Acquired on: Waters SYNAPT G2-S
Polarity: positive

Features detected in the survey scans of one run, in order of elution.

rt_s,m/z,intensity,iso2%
603,799.630,4.1e2,-
603,799.678,3.9e2,-
603,759.554,3.9e2,-
603,250.178,3.9e2,-
603,905.687,3.8e2,-
604,752.558,4.2e2,-
604,715.590,4.2e2,-
604,845.661,3.9e2,-
604,337.105,3.8e2,-
605,789.642,5.4e2,-
605,748.553,4.9e2,-
605,920.710,4.6e2,-
605,393.240,4.0e2,-
605,717.566,3.9e2,-
606,304.302,6.6e2,-
606,605.402,6.2e2,-
606,693.528,4.2e2,-
607,621.376,1.4e3,-
607,311.295,8.4e2,-
607,677.474,4.5e2,-
607,787.613,4.1e2,-
607,1008.788,4.0e2,-
608,401.238,1.0e3,-
608,714.587,7.3e2,-
608,724.607,4.2e2,-
608,658.502,3.8e2,-
609,826.631,5.7e2,-
609,199.181,4.5e2,-
609,827.650,4.1e2,-
609,775.589,4.1e2,-
610,493.348,6.7e2,-
610,668.619,4.9e2,-
610,1008.798,4.8e2,-
611,453.441,7.9e2,-
611,703.543,4.3e2,-
611,217.106,3.9e2,-
612,338.342,3.4e3,-
612,445.264,9.6e2,-
612,536.612,5.2e2,-
612,812.587,4.5e2,-
613,577.445,2.9e3,-
613,919.702,7.3e2,-
613,568.932,6.6e2,-
613,790.654,5.3e2,-
613,701.522,4.3e2,-
613,813.602,4.3e2,-
613,561.361,4.1e2,-
613,917.703,3.8e2,-
615,782.719,9.5e2,-
615,517.335,6.0e2,-
615,801.643,5.9e2,-
615,706.509,5.6e2,-
615,891.664,5.4e2,-
615,768.708,5.1e2,-
615,545.460,4.4e2,-
615,818.608,4.3e2,-
615,820.563,4.1e2,-
616,811.583,7.5e2,-
616,747.545,6.1e2,-
616,691.490,5.4e2,-
617,725.519,1.7e3,-
617,514.533,1.1e3,-
617,820.737,5.3e2,-
617,809.740,4.4e2,-
617,799.680,4.2e2,-
617,490.422,4.0e2,-
618,703.505,2.5e3,-
618,867.686,4.2e2,-
619,681.494,4.2e3,-
619,473.399,2.2e3,-
619,511.354,2.1e3,-
619,658.518,5.1e2,-
619,665.387,4.8e2,-
619,703.544,4.4e2,-
619,468.388,4.3e2,-
619,189.113,3.9e2,-
619,830.677,3.8e2,-
620,598.628,5.7e3,11
620,659.480,5.5e3,-
620,815.657,5.7e2,-
620,490.427,5.3e2,-
620,635.391,5.0e2,-
620,821.741,4.5e2,-
620,663.460,4.3e2,-
620,768.700,3.9e2,-
621,817.665,5.9e2,-
621,719.514,5.7e2,-
621,700.516,4.1e2,-
622,637.468,4.8e3,-
622,420.344,1.5e3,-
622,436.318,7.7e2,-
622,789.635,7.0e2,-
622,512.378,5.7e2,-
622,507.368,5.2e2,-
622,335.170,4.6e2,-
623,615.454,5.7e3,-
623,859.606,1.8e3,-
623,523.339,6.7e2,-
623,875.582,6.2e2,-
623,776.630,4.1e2,-
624,593.442,7.3e3,-
624,419.315,9.2e2,-
624,584.927,7.8e2,-
624,677.507,6.6e2,-
624,583.405,5.3e2,-
624,731.520,4.8e2,-
624,738.582,4.5e2,-
624,550.335,4.4e2,-
624,684.576,3.9e2,-
624,775.620,3.9e2,-
625,571.428,6.5e3,-
625,459.281,8.2e2,-
625,701.532,4.3e2,-
625,716.540,4.1e2,-
625,460.276,4.0e2,-
625,839.289,4.0e2,-
625,856.690,3.9e2,-
626,549.415,5.7e3,-
626,540.901,1.3e3,-
626,705.508,9.0e2,-
626,793.593,5.3e2,-
626,691.484,5.1e2,-
627,649.408,6.1e2,-
627,597.955,5.8e2,-
627,1046.754,5.6e2,-
627,827.640,4.7e2,-
627,717.507,4.3e2,-
628,527.402,3.7e3,-
628,606.467,3.4e3,-
628,518.888,2.1e3,-
628,682.510,6.2e2,-
628,621.361,5.6e2,-
628,313.185,4.3e2,-
629,505.389,2.5e3,-
629,496.876,2.0e3,-
629,732.514,9.1e2,-
629,677.514,8.4e2,-
629,689.486,8.0e2,-
629,816.656,6.0e2,-
629,860.621,5.8e2,-
629,706.512,4.0e2,-
629,312.363,3.8e2,-
631,948.718,1.9e3,-
631,1002.730,1.5e3,-
631,538.360,9.4e2,-
631,544.453,7.3e2,-
631,855.683,6.9e2,-
631,796.737,6.2e2,-
631,511.360,5.4e2,-
631,896.769,5.3e2,-
631,689.534,4.8e2,-
631,870.742,4.0e2,-
632,904.691,2.5e3,-
632,801.635,4.5e2,-
633,958.703,2.8e3,14
633,860.668,2.6e3,9
633,357.212,9.4e2,-
633,656.582,4.9e2,-
633,867.675,4.4e2,-
633,979.632,4.1e2,-
634,447.405,1.3e3,-
634,935.604,7.5e2,-
634,459.265,6.4e2,-
634,368.425,3.8e2,-
635,914.676,5.0e3,21
635,816.639,2.9e3,-
635,726.529,6.0e2,-
635,469.389,3.8e2,-
635,801.646,3.8e2,-
636,772.612,2.4e3,-
636,820.560,4.5e2,-
636,792.579,4.4e2,-
636,865.676,4.1e2,-
637,728.588,2.3e3,-
637,860.608,9.8e2,-
637,466.535,9.6e2,-
637,841.666,6.4e2,-
637,820.742,5.8e2,-
637,459.279,5.2e2,-
637,700.570,4.3e2,-
637,856.684,3.9e2,-
638,870.651,7.9e3,15
638,891.579,1.0e3,39
638,733.515,6.3e2,-
638,686.555,5.1e2,-
638,803.638,3.9e2,-
639,533.309,7.7e2,-
639,439.194,6.2e2,-
639,814.605,4.8e2,-
639,875.608,4.4e2,-
640,684.202,3.3e3,46
640,640.535,2.0e3,-
640,867.686,4.1e2,-
640,663.421,4.0e2,-
641,847.553,1.7e3,-
641,831.581,7.2e2,-
641,445.265,6.8e2,-
641,472.291,3.9e2,-
641,187.145,3.8e2,-
642,596.509,1.5e3,-
